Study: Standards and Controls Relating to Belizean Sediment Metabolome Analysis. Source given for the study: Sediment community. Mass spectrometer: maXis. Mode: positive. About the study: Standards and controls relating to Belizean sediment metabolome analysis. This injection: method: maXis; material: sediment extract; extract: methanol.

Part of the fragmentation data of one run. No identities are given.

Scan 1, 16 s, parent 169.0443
strong (>30%): 128.0181 165.0581 110.0068 149.0067 150.0073 147.0466
medium (5-30%): 146.0284 169.0444 145.0320 151.0308 161.0234 111.0093 127.0242 110.0473 130.9976 129.0153 99.0281 143.0491 163.0466 132.9960 123.0140 147.0174 112.9852 148.9844 121.9918 124.0125 82.0095 148.0308

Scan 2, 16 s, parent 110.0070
strong (>30%): 110.0077 82.0119 86.9902 100.0232
medium (5-30%): 106.0058 96.9882 104.9978 100.0056 101.0256
weak (<5%): 87.9893 100.0538

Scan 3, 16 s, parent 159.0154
strong (>30%): 159.0161 117.9880 99.9782 141.0045 135.9991
medium (5-30%): 137.9984 119.9835 142.0047 143.0005 118.9891 101.9727 137.0007 153.0122 142.0214 121.9898 101.0173 88.9929 149.0059 145.0178
weak (<5%): 150.0063 148.0184 100.9769 130.0117 138.9846 139.9948 112.0001 117.9539 139.0054 152.0104 137.0189 102.0996 155.0310 150.9680 102.0019 118.0587 134.9989

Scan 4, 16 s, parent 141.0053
strong (>30%): 117.9892 135.9990 99.9781
medium (5-30%): 141.0043 100.9798 119.9868 101.9756 128.0182 118.9888 137.0009
weak (<5%): 137.9975 131.9977 110.0102

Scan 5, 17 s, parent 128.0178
strong (>30%): 128.0182 110.0070
medium (5-30%): 111.0085
weak (<5%): 86.9900 96.9875 105.0032 85.0363 88.9520 123.0302 117.0371 82.0089 84.0100 99.0271 119.9867

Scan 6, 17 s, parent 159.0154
strong (>30%): 159.0155 117.9883 141.0044 135.9997 99.9781
medium (5-30%): 149.0054 136.9986 118.9903 143.0005 100.9789 119.9831 156.9969 137.9969 155.0318 153.0049 142.0073 101.9747 128.0214 131.9933
weak (<5%): 135.9606 144.0041 153.9719 76.9276 155.9999 112.9836 130.9952 150.0032 154.0133 117.9500

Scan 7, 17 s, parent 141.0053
strong (>30%): 117.9889 99.9782 135.9995
medium (5-30%): 141.0049 118.9931 100.9796 101.9763 119.9851
weak (<5%): 136.9971 137.9940 110.0060 100.0218 112.9865

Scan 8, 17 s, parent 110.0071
strong (>30%): 110.0064 100.0229
medium (5-30%): 82.0118 86.9913 105.0030 96.9855
weak (<5%): 101.0232 90.9777 83.0110 87.9984

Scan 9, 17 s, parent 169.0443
strong (>30%): 128.0174 146.0346 147.0506 110.0085 165.0582 169.0440
medium (5-30%): 151.0289 163.0444 105.0047 145.0267 156.0148 135.9780 164.9825 86.9901 122.0198 155.0212 145.0083 150.0081 164.0455 133.0385 161.0168 130.0152 142.0335 138.0004 101.0071 152.0098 135.0436 129.0397 130.9872 125.9870 129.0178 147.0044 159.0552 129.0820
weak (<5%): 117.0370

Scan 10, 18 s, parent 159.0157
strong (>30%): 159.0171 99.9788 141.0054 117.9891 135.9987
medium (5-30%): 119.9870 148.0253 100.9791 117.9537 118.9921 112.0069 137.9977 142.0081 135.0108 155.0279 130.0119 136.9857 76.9634 137.0217 153.0165
weak (<5%): 150.0104 149.0077 145.0348 101.9745 154.9948 86.9908 138.0147 140.0010 154.0104 127.9818 102.0226 135.9623 102.0096 106.9996 94.9715 129.0125

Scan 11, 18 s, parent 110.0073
strong (>30%): 110.0065
medium (5-30%): 86.9924 100.0234 82.0133 105.0020 96.9879
weak (<5%): 101.0257 102.0232 92.9758 105.9970 90.9805 84.8710

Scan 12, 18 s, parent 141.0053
strong (>30%): 117.9890 135.9997 99.9786 128.0170
medium (5-30%): 141.0042 119.9880 118.9893 110.0071 100.9796 137.0019 101.9754 130.9952
weak (<5%): 86.9918 121.9908 127.9874 137.0256 138.0008 129.0232

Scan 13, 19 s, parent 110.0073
strong (>30%): 110.0073 82.0124 100.0236 86.9920
medium (5-30%): 105.0025 96.9857 101.0217
weak (<5%): 97.9898 105.9994 87.9942 83.0151 84.0166

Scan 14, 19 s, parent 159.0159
strong (>30%): 159.0160 117.9904 141.0046 135.9991 99.9784
medium (5-30%): 130.0172 101.9767 137.9969 140.0006 112.0045 128.0169 135.9663 156.9945 143.0036 117.9520 142.0067 148.0257 156.0118 143.9932 119.9853 149.0049 100.9833 129.0425 120.0305 88.9865 84.9544 146.0116 76.9630 116.9948 135.0013 135.0303 153.0071 153.9977 128.9920 146.0321 136.9971

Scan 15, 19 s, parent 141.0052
strong (>30%): 117.9888 99.9786 136.0000 128.0173
medium (5-30%): 110.0074 118.9910 141.0045 101.9754 137.0013 119.0177 100.9797 137.9995 130.9955 119.9893
weak (<5%): 86.9917 137.0275 121.9893 82.0150 111.0089 100.0224 123.0115

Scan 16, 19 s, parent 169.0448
strong (>30%): 128.0170 146.0281 86.9908 110.0075 147.0509 165.0569 149.0067
medium (5-30%): 145.0348 169.0434 163.0439 164.9843 140.0031 161.0144 131.9937 147.0286 164.0423 105.0020 84.9591 101.0081 127.0241 132.9599 132.9981 115.0220 129.0226 130.0307 105.0153 144.9979 111.0068 132.0635 150.0041 113.9834 130.9958 133.0452 151.0340 152.0117 88.9500

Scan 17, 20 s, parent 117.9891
strong (>30%): 117.9896 99.9785
medium (5-30%): 101.0073 88.9878 76.9278 94.9734 76.9632 100.9797 106.9999 100.0229 104.9690
weak (<5%): 99.0291 105.0039 89.9678 116.0336 86.0993 108.0055

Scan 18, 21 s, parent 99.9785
strong (>30%): 99.9783
medium (5-30%): 82.0139
weak (<5%): 86.9901 76.9643

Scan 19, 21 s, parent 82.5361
strong (>30%): 80.0309 81.0336 79.0184

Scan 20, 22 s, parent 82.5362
strong (>30%): 80.0328
medium (5-30%): 79.0177 81.0327

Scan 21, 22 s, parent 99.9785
strong (>30%): 99.9784
medium (5-30%): 82.0157 86.9574
weak (<5%): 94.9779

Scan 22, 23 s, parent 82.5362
strong (>30%): 80.0330 79.0157 81.0326

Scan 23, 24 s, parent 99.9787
strong (>30%): 99.9791
medium (5-30%): 82.0107 76.9613 80.9578 86.9893 86.9606
weak (<5%): 91.0172 88.0208

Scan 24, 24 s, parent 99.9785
strong (>30%): 99.9795 82.0107
medium (5-30%): 97.0220 75.0263 95.0080 80.9595 91.0258 87.0010 76.9629 89.0408 88.0214 86.9687 86.9906

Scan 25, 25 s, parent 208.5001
strong (>30%): 196.9910 197.9937 193.9752 190.9453 84.9578 128.0128 192.9468 206.9943 165.0568 192.1176 179.9753 110.0064
medium (5-30%): 201.9836 189.9013 190.2129 190.8946 133.0570 186.9613 136.0011 143.9967 181.9333 178.9265 191.0865 181.9656 155.0191 133.0717

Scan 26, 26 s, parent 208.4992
strong (>30%): 148.0740 196.9912 172.9322 193.0672 197.9883 128.0209 192.1084 204.9735 144.9879 174.9668 146.0306 191.8939 84.9579 205.9882 196.9017 192.9829 165.0095 167.0105 119.9837 174.9312 186.8620 190.8882 190.9422 191.2229 125.9927 166.9291 189.0581 186.9645
medium (5-30%): 197.9027 203.0405 101.9680 133.0550 201.9076

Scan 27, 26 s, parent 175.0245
strong (>30%): 149.0071 128.0179 146.0286 161.0146 110.0082 140.0020 130.9961
medium (5-30%): 150.0062 129.0191 143.0037 172.0246 111.0083 121.9900 147.0314 101.9751 152.0107 130.0179 173.0216 163.0197 156.0149 141.0021 86.9912 162.0134 87.9934 165.0617 132.9984 135.0025 175.0253 155.0003 82.0117 105.0157 112.0035 133.9939 148.0254 116.9962 151.0084

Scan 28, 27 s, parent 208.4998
strong (>30%): 197.9913 196.9904 202.9803 201.9811 117.9876 129.0180 192.9746
medium (5-30%): 128.0145 193.0751 190.8953 84.9564 200.9849 172.9317 178.0195 99.9802 146.9233 200.9348 100.0254 191.9824 194.9814 179.9778 206.8956 148.0751 181.9844 185.9835 192.9447 200.8834 206.9962

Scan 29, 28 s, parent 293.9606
strong (>30%): 293.9609 190.9866 172.9788 268.9471 289.9071 257.9581
medium (5-30%): 270.9436 272.9491 214.0053 191.9887 280.9553 224.9397 216.9359 282.9440 242.9529 206.9220 286.9500 270.9725 273.9468 292.1633 154.9674 214.9093 208.9212 217.9375 253.9416 244.9512 279.9095 198.9260 261.9663 276.9395 283.9630 234.9345 262.1716 241.9882 287.9098 280.9061

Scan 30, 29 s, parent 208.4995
strong (>30%): 148.0763 197.9930 190.9420 192.9780 196.9899 203.9637 110.0085 135.9950 193.0721 172.9261 205.9520 188.9346 192.9442
medium (5-30%): 99.9789 143.9995 179.9788 165.0589 191.9430 187.9954 201.9380 201.9820 100.9764

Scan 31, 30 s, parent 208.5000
strong (>30%): 148.0746 193.0724 196.9922 204.9783
medium (5-30%): 195.9669 191.0733 193.9776 194.0712 190.9123 190.9459 179.9798 147.0491 183.9697 172.9327 117.9886 162.0086 132.9909 146.0316 174.9739 100.0206 144.9569 175.1200 162.0282 186.9687 128.0145 166.9713 185.0225 201.9787 125.9817 195.9864 133.0458 177.9880 205.9980

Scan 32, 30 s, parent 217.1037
strong (>30%): 217.1049
medium (5-30%): 201.9818 210.9509 170.0660 174.9326 202.9807 192.9818 213.9912 193.9779 147.0455 198.9281 128.0171 204.9810 84.9594 192.9431 208.9938 172.0627 182.9620 194.9780 202.9368 185.9987 188.0782 189.0756 125.9857 154.0821 111.0088 188.9909 87.9956 178.0580 203.9575 101.9801 191.0611 211.9814 144.9760 215.0745

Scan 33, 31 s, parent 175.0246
strong (>30%): 128.0180 149.0076 146.0294 110.0068 130.9968 161.0151
medium (5-30%): 129.0202 162.0188 121.9914 150.0061 156.0129 165.0590 112.0126 153.0107 156.9621 111.0066 103.0174 152.1933 151.0072 130.0137 164.1053 173.0214 101.0291 130.9709 172.0155 148.0786 100.0217 131.9962 160.0755 118.0336 126.9752 135.0002
weak (<5%): 97.9847

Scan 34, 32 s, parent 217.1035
strong (>30%): 217.1039
medium (5-30%): 85.0271 210.9542 182.9596 129.0285 202.9187 204.9877 144.0757 172.9375 201.9849 174.9294 146.0296 212.9997 170.0616 188.0732 192.9829 170.0899 198.9037 199.9287 196.9079 200.9713 128.0181 193.0113
weak (<5%): 212.9460 127.9715 196.9896 206.9793 192.9448 194.0440

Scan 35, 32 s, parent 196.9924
strong (>30%): 128.0181 110.0080 146.0290 169.0464 151.0352
medium (5-30%): 152.0363 82.0117 111.0074 129.0199 174.0240 86.9902 162.0123 170.0495
weak (<5%): 156.0136 161.9670 183.9705 179.9925 101.9773 161.0132 115.9572 171.0373 175.0211 144.0500 152.0124 174.0982 84.9642 175.0454 112.0082 154.9285 173.0175

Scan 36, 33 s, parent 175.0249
strong (>30%): 110.0075 128.0182 149.0064 146.0280
medium (5-30%): 129.0169 130.0153 111.0083 156.0122 150.0073 112.0039 130.9958 147.0316 153.0099 161.0087 101.9792 172.0267 164.9953 115.9574 152.0133 171.0313 114.9868 116.9818 132.9337 134.9998 158.0123 129.0388 86.9894 140.9964 173.0259 134.0012 145.0296 156.1873 160.9836 148.0397

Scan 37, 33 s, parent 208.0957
strong (>30%): 208.0959
medium (5-30%): 148.0752 193.0722 201.9853 202.9806 84.9581
weak (<5%): 194.0676 190.9451 173.0643 193.9720 125.9833 178.9338 199.9892 157.9927 191.0650 192.9468 149.0805 165.0535 197.9929 98.0994 204.9556 172.9649 195.9615 163.0598 202.9194 136.0796 188.9603 156.9921 182.9960 147.0305

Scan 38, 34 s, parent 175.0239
strong (>30%): 128.0178 110.0084 149.0076
medium (5-30%): 129.0182 150.0050 130.0140 161.0155 111.0086 141.0005 146.0289 132.9982 86.9917 140.0009 153.0124 82.0135 112.0077 154.0043 122.9901 147.0320 100.0237 150.0661 148.0243 158.0095 156.0086 114.9846 121.9901 134.0032 156.9681 120.0455 132.0407
weak (<5%): 137.0025 163.0037 164.9731 172.0213 173.0247 175.0260

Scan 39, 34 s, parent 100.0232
strong (>30%): 82.0121 100.0235
medium (5-30%): 76.9623 97.0485 97.0301 83.0833

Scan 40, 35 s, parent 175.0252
strong (>30%): 128.0174 149.0068 110.0077 146.0296
medium (5-30%): 150.0047 121.9910 156.0116 172.0222 111.0081 151.0060 84.9570 161.0196 130.9965 173.0204 130.0137 140.0011 153.0143 147.0342 100.0266 115.9578 122.9968 112.9917 120.9878 129.0191 74.9315 165.0321 140.9979 147.0515 115.9864 159.0440 165.0600 114.9865 151.9767 158.0075
